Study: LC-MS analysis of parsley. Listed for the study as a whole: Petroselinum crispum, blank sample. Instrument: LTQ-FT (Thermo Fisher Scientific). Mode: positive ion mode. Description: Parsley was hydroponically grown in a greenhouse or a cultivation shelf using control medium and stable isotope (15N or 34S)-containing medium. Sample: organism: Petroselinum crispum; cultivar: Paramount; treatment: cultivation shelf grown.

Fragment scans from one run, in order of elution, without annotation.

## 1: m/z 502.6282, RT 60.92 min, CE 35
245.8740=88
270.9200=93
317.3821=69
322.1470=112
323.2855=79
329.1584=137
336.0525=240
339.1882=85
345.4083=177
364.2618=109
369.3693=109
376.1276=79
419.8348=78
425.4219=137
427.1799=83
430.3065=70
446.1739=238
450.3081=73
456.1788=151
457.3437=184
459.0337=327
468.2211=81
470.3880=134
472.0510=89
472.8120=132
474.0097=221
484.3277=1000
485.4021=446

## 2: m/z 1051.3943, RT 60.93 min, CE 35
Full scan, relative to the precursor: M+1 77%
519.1835=1000
549.3210=135
659.9769=149
676.5137=182
703.0149=153
713.5654=128
803.4272=108
830.6682=211
870.7705=91
874.5560=104
916.9531=97
921.4739=261
929.0260=243
956.2380=118
958.3044=166
964.7750=97
989.2355=558
1001.6980=342
1005.8257=172
1008.5752=281
1014.3928=85
1015.1816=157
1017.1415=104
1019.1345=158
1032.3099=494
1033.2482=449
1033.9663=130
1036.5006=219

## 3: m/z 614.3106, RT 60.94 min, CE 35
306.1727=78
310.9711=114
315.2809=91
365.4166=98
382.1157=63
400.9973=64
403.0933=74
422.2051=93
431.3750=74
448.0298=90
449.4877=88
511.7913=62
521.7067=76
528.2311=66
535.5210=82
539.2215=132
543.2276=87
552.2529=127
569.3879=429
570.3615=386
573.2260=92
576.4612=87
577.3066=116
578.4207=151
581.4526=88
595.2789=355
596.3112=1000
604.8841=122

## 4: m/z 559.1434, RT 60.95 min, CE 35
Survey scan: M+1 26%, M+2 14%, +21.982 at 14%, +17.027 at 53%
267.0762=91
311.0867=86
313.1876=82
334.0191=127
346.2160=105
348.3801=108
370.4210=178
379.2247=142
388.6645=150
395.2412=86
413.3702=117
415.0633=114
418.1453=134
427.5186=143
431.3047=89
438.3777=89
468.6573=121
475.2828=82
476.5745=137
478.3515=93
499.0897=207
513.4440=130
514.3908=266
529.0832=87
536.7900=92
540.2704=392
541.2499=1000
550.4516=135

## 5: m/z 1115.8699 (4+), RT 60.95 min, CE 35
350.1983=396
362.2674=565
512.4707=283
584.0399=786
637.1403=259
712.2426=726
803.4496=407
815.2069=273
867.4648=515
911.3436=209
912.6862=378
946.5702=609
951.3265=881
965.1599=271
980.9526=274
1010.4285=231
1030.6116=451
1036.7703=247
1044.3232=490
1062.6704=410
1071.2280=633
1083.6511=250
1097.5183=570
1134.6033=441
1159.6274=840
1483.0310=284
1526.3497=586
1528.4623=1000

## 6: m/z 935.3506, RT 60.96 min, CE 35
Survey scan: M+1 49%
271.0909=547
272.0791=349
433.1874=59
434.2438=75
519.2131=1000
520.1671=953
521.2834=96
670.3026=47
688.3864=104
918.3248=309
919.4597=81

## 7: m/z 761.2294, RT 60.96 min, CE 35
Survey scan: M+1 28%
271.0865=1000
433.0768=64
513.1187=41
519.1744=541
743.3526=101

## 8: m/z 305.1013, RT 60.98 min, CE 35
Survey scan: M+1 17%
203.0438=1000

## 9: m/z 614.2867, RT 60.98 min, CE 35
256.2495=94
344.7726=212
367.3377=72
423.4675=80
433.3277=82
448.4500=122
449.4474=229
450.0775=62
451.8237=70
463.4346=99
464.3757=104
466.1080=81
478.5189=134
480.1672=113
493.7193=133
495.5070=101
506.1988=65
516.0611=64
522.2040=152
551.3559=69
567.8615=200
568.5565=66
569.3093=210
570.2457=129
580.6760=64
581.6060=113
595.3978=780
596.2791=1000

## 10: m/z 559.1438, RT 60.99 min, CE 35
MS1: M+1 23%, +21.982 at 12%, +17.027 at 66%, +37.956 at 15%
253.1245=95
271.2323=124
322.3265=159
369.3596=243
379.3095=211
384.0346=106
397.3957=146
402.3058=128
415.0758=256
442.3801=164
459.0521=101
461.4697=87
467.4966=114
481.4694=217
492.9661=90
494.8792=133
499.5697=222
502.7282=122
513.4709=85
515.2504=393
516.2897=258
525.9707=95
528.9651=148
530.2818=108
536.5868=130
540.4416=960
541.3902=1000
549.7908=156

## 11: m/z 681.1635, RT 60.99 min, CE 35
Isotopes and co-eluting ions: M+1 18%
286.0706=95
301.1563=1000
463.2739=54
549.2361=455
595.1680=57
662.2925=67

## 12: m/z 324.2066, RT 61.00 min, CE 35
268.1808=1000

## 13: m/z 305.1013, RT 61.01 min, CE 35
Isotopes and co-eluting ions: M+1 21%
202.9814=1000

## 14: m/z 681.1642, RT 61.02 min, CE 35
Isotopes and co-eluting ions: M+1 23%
286.1448=119
301.1295=1000
463.0391=55
549.2231=480
595.1104=73
662.4045=58

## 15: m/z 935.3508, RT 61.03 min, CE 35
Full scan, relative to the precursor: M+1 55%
271.0971=438
272.1544=249
434.1743=63
519.1462=934
520.1896=1000
521.2098=123
670.3492=66
688.4647=94
918.3489=350
919.3525=73

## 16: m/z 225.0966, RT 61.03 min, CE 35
146.9617=57
162.9404=66
165.0071=72
167.0809=42
179.0771=68
181.0419=64
183.0346=106
183.9539=339
189.0707=267
196.9370=130
207.1183=1000
208.0317=57
209.0672=212
210.0819=45
212.8369=45

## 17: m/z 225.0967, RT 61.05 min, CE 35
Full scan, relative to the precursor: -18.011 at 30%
147.0763=49
163.0540=93
165.0654=57
179.1911=59
183.0532=134
184.0265=261
189.0435=203
193.0941=47
197.1378=73
206.9826=1000
209.0398=227

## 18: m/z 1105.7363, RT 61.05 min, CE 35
505.4032=142
720.1940=110
843.3512=578
847.8136=171
862.9661=65
873.8047=130
876.5514=289
922.9573=181
943.6313=294
986.0562=212
1055.9194=130
1060.7485=446
1061.7202=151
1065.5894=164
1069.2394=208
1087.3479=1000
1088.0284=70

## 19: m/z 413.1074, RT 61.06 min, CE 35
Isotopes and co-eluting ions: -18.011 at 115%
181.0640=43
203.0273=50
219.1235=70
271.0126=48
297.3107=52
301.0935=126
323.0341=65
325.3130=52
351.7310=48
367.1948=111
368.3504=46
377.3327=129
395.2679=1000
404.0887=51

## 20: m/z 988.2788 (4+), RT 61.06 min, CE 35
725.0551=126
774.6229=199
783.3970=90
803.0176=263
826.5604=77
859.6886=257
903.4047=90
904.9410=803
908.8693=216
909.7047=262
945.3496=110
952.2568=158
970.3029=612
971.3643=187
1067.1460=386
1067.8973=1000
1068.7893=79
1069.7953=80
1116.8363=933
1117.8813=355
1173.5088=276
1201.6641=604
1202.5173=739
1238.6761=186
1239.6154=138
1356.6252=511
1357.3048=302
1357.9747=105

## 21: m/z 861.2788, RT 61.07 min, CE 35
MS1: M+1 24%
271.1772=930
433.1139=111
519.2041=1000
613.3347=75
727.1466=74
799.6707=46
824.3529=45
842.5560=161

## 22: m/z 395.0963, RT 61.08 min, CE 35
118.9783=46
146.9757=1000
165.0471=47
291.1712=135
335.3463=63
363.4171=50
377.2607=344

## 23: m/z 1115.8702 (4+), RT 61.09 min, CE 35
461.7516=224
542.4269=314
660.5848=729
709.3199=118
717.3386=423
722.2337=551
730.6074=809
796.8994=126
806.6096=537
833.1951=456
839.6803=207
867.3829=143
884.3802=187
901.9075=780
935.4700=288
953.5461=923
986.1715=470
1018.1019=405
1035.4950=1000
1042.0234=341
1053.6091=144
1065.8494=117
1078.1111=507
1097.7240=668
1165.9624=170
1408.9362=369
1526.4413=247
1639.0513=374

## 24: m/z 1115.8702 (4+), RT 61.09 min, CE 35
591.9556=163
625.8837=96
648.6273=55
653.6296=102
696.4406=112
704.7719=488
707.1364=68
713.4241=45
917.4119=58
953.8402=79
1018.2688=305
1020.6399=92
1055.8494=84
1074.3761=107
1086.4915=72
1097.4741=286
1182.9844=82
1215.6243=67
1277.6439=63
1295.8218=77
1301.3359=82
1371.9937=400
1408.7975=152
1421.5000=46
1507.3729=100
1526.4104=1000
1527.6132=123
1583.7794=99

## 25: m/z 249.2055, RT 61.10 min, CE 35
101.0453=54
114.9235=287
116.9962=209
135.1302=53
149.0263=47
172.9916=1000
175.0501=145
177.0775=46
189.1447=82
191.1282=82
193.1272=100
202.9931=100
205.1648=47
207.0107=73
208.0278=61
213.1452=62
221.1726=73
231.1432=636

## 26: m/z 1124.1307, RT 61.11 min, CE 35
543.2007=358
757.5989=193
765.9534=674
779.3428=213
780.3828=800
789.1542=106
817.4520=307
827.4545=335
859.4847=174
869.9463=222
889.2605=628
892.3774=287
898.1381=133
927.7603=134
928.9642=316
956.4789=271
982.8424=212
990.5021=309
991.2007=126
1008.5801=355
1032.9670=126
1068.6250=365
1078.9022=515
1080.6772=151
1091.3315=610
1096.1880=1000
1105.0658=497
1105.7874=665

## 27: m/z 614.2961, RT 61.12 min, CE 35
311.7472=53
381.1724=45
449.1736=44
464.4546=50
539.6902=62
556.2958=1000
559.5370=45
569.5552=76
570.4941=49
577.2696=62
582.4176=62
585.3767=57
594.6693=87
595.4094=225
596.2932=357
597.3705=207
605.3898=55

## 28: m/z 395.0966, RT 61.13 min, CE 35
119.0518=60
146.9442=1000
165.0071=58
291.1636=142
335.2840=64
376.4662=75
377.2984=360

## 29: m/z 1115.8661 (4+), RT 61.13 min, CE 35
574.6399=83
648.7079=94
665.6796=49
685.7031=46
704.7318=149
787.6504=62
799.4318=65
853.8777=143
859.8260=217
1018.1719=180
1030.7909=43
1097.5443=109
1182.6855=50
1360.6456=52
1371.7899=203
1372.4702=96
1408.9415=67
1486.3057=54
1526.5221=1000
1527.5247=52
1550.5237=61
1731.8464=47

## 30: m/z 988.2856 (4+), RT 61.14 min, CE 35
743.2300=82
774.5598=125
802.9802=254
804.1342=98
859.4067=267
860.1577=137
904.8483=415
905.4490=272
909.2682=448
927.4536=78
945.0747=143
970.2659=315
1067.4479=961
1068.4032=268
1069.9200=90
1117.0408=701
1117.8772=239
1173.4417=100
1174.2280=192
1202.0822=1000
1203.0890=304
1220.5549=103
1221.6118=90
1238.6094=213
1239.6962=176
1356.4027=235
1357.0819=234
1357.7325=159

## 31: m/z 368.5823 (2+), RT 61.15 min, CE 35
119.1051=55
149.1718=48
178.9725=52
237.3264=56
240.0206=51
248.3439=66
269.0165=81
278.9235=139
280.4215=64
291.1508=81
295.6234=63
307.5181=79
309.2922=53
311.4853=75
322.0965=74
323.1256=52
324.0823=152
325.2699=88
327.2273=346
332.6273=106
340.3937=88
341.1465=86
350.2279=674
351.1875=1000
351.8221=52
359.1829=144
360.0316=74
390.2726=79

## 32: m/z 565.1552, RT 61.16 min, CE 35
271.0503=1000
403.2495=44
433.1183=453
546.2699=46
547.2143=66

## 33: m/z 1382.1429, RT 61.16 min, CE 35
935.4976=243
1081.2247=850
1346.2152=1000
1363.4381=116

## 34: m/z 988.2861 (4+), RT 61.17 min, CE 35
775.4618=144
803.1984=179
859.6993=285
903.4636=113
905.1522=1000
906.0653=118
909.1534=443
910.2097=225
945.4596=170
970.2699=218
971.3613=203
1067.3606=681
1068.2234=842
1069.0105=140
1116.9331=787
1117.8330=588
1173.4971=228
1174.4639=135
1202.0466=676
1202.9092=466
1203.7551=207
1220.5891=131
1221.5684=135
1238.5323=199
1239.6477=190
1356.2461=125
1357.0514=424
1358.1666=131

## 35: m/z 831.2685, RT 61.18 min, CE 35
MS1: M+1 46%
271.1590=495
286.1737=66
301.2349=319
366.8239=67
429.4141=50
451.0038=49
475.2018=65
519.2319=1000
537.9360=115
561.3972=141
567.4337=56
583.3629=304
625.3895=58
632.8259=48
651.2307=54
655.3682=69
659.2502=53
668.5937=52
675.3906=53
681.3934=56
725.2169=57
740.0947=52
773.8925=87
799.4929=59
804.3375=83
812.2541=147
813.2272=512
819.1665=60

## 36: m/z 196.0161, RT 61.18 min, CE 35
135.0733=50
137.9776=996
139.0729=146
148.9673=52
150.0738=63
150.9277=54
151.9393=78
153.0640=40
154.9692=1000
161.1536=55
166.1073=55
168.0189=136
177.0987=120
178.1427=230
180.0933=45
184.1340=78

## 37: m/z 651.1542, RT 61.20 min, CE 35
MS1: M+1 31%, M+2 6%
271.0989=1000
433.1730=53
519.1840=624
565.1074=43

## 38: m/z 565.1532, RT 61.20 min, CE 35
271.1708=1000
433.2106=416
546.4025=51
547.4566=47

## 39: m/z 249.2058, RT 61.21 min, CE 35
100.9570=60
114.9539=327
117.0168=127
173.0818=1000
175.0380=109
189.0845=114
191.0569=60
193.0582=86
203.0849=104
207.1504=88
208.0584=65
213.1932=51
221.1282=65
231.1150=491

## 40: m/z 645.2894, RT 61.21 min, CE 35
490.2831=46
522.2855=179
523.2614=78
595.3128=53
601.2838=70
612.2412=180
613.2619=1000
626.7087=85
627.4041=119

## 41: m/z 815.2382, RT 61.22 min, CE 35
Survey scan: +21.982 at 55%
271.0652=132
301.1559=61
366.9889=51
435.3116=68
519.2266=172
567.2951=145
575.1421=41
586.5650=54
634.7868=57
651.2913=1000
670.3214=43
674.6096=52
680.4942=136
683.0533=177
685.5712=55
734.5208=94
754.4580=57
761.4551=112
765.5229=71
769.2177=156
770.3941=88
783.6172=78
796.4605=316
797.2845=456

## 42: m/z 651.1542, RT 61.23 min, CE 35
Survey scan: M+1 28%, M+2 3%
271.0832=1000
433.1048=47
519.1423=620
565.2240=50

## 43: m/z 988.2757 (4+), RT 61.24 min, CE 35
743.4694=60
744.6855=60
774.4659=101
803.1523=66
850.4639=122
859.2845=167
860.0277=103
904.8303=521
905.6884=73
909.1848=314
952.4972=62
970.3204=220
1067.5009=1000
1068.1973=65
1070.3049=68
1116.6802=500
1117.3594=393
1173.4534=281
1202.0347=938
1202.9224=198
1210.5359=72
1220.5542=83
1221.6642=72
1238.6443=193
1239.5439=98
1251.4723=89
1356.7468=373
1357.5907=118

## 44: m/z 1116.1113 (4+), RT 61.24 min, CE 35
315.3114=115
469.4024=231
580.4607=112
634.7779=130
639.8645=235
659.5227=128
696.4037=151
704.8459=887
741.6096=159
801.0132=159
948.5189=128
1018.2061=99
1072.7651=241
1097.6924=277
1102.8630=278
1114.0647=124
1178.1306=171
1182.9386=136
1343.7847=235
1371.9255=590
1408.2958=187
1408.9447=196
1421.5028=277
1489.0858=188
1526.1228=437
1526.7426=1000
1582.9371=289
1790.7981=161

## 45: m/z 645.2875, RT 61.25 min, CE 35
490.2370=51
492.0786=42
522.2264=177
523.2437=58
595.3229=42
601.3596=95
612.4726=337
613.3898=1000
626.4882=68
627.3742=125

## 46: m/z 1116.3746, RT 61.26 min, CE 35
325.1384=122
497.7129=130
520.2057=220
538.4403=115
592.5352=296
627.7452=160
648.4657=898
687.8232=338
696.3925=496
704.9031=1000
744.9944=147
813.9514=135
832.4095=123
860.2522=326
953.4436=114
996.6835=289
997.6311=314
998.5892=129
1004.8940=327
1018.2183=367
1023.4169=150
1024.5558=181
1055.5444=178
1069.8635=153
1079.5972=240
1093.3094=339
1097.4896=229
1098.6652=227

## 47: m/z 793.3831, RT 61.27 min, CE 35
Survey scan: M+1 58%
307.3088=992
309.2490=170
323.1281=259
347.3712=279
349.3525=582
359.3011=429
387.2933=252
391.3201=209
415.4565=820
433.3988=813
451.2908=1000
469.3806=372
481.3668=252
536.9106=270
568.8423=194
613.1933=231
617.4716=174
631.2805=542
651.3966=226
659.5406=193
689.6308=261
742.5861=230
749.7170=180
752.4023=832
757.1444=252
761.2693=568
775.1271=829
776.0630=165

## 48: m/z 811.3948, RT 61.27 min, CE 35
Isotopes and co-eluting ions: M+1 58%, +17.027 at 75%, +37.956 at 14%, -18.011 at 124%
435.4734=145
461.2523=278
487.3096=572
555.0972=209
557.5922=154
560.1036=162
571.5352=254
591.5432=220
595.6684=151
626.1897=259
627.1540=257
631.7255=161
642.4017=287
648.6305=216
703.4223=423
716.6855=321
730.0180=150
735.4107=172
755.9337=159
765.4935=156
767.3715=825
767.9901=283
773.9570=204
775.8167=220
779.0652=1000
787.8002=216
792.7594=659
793.6794=763

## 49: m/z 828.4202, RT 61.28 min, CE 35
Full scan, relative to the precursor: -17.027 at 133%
271.1523=247
296.3322=209
344.2323=235
430.3129=325
441.1957=226
449.8264=294
568.1539=292
570.2768=509
580.4208=213
615.4361=335
616.5571=362
666.3233=236
679.7089=237
681.2889=563
694.4894=266
709.4702=210
752.0422=525
753.4578=861
755.5721=226
764.9469=258
766.2546=353
772.1780=662
782.5104=287
784.9971=214
792.2255=675
796.8129=375
810.1777=1000
810.9123=543

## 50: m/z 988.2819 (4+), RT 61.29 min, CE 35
668.4188=94
674.7429=81
695.9091=91
707.3195=87
742.9650=105
774.5696=248
808.6440=92
826.3417=180
859.3646=172
861.4500=88
904.7970=642
909.0688=448
917.8550=103
944.1328=88
951.9983=81
969.6665=266
970.3252=408
975.6335=154
1053.7526=93
1067.2761=1000
1116.9171=427
1139.4634=103
1173.3872=224
1201.7452=806
1202.6721=209
1238.5602=223
1239.4924=139
1356.4819=292

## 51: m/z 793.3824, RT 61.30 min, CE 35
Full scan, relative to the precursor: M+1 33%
257.0443=110
269.1818=112
277.2385=99
289.0082=76
307.3694=333
325.3264=159
335.2545=138
337.2806=142
341.3242=137
349.3958=675
359.1279=91
361.2448=145
377.1977=169
391.3961=270
403.4749=114
415.2407=331
421.3860=133
433.3704=790
451.3472=1000
469.3506=304
535.2681=85
612.4706=144
631.4058=114
659.2983=78
765.1469=110
774.7855=225
775.4973=106
781.9416=101
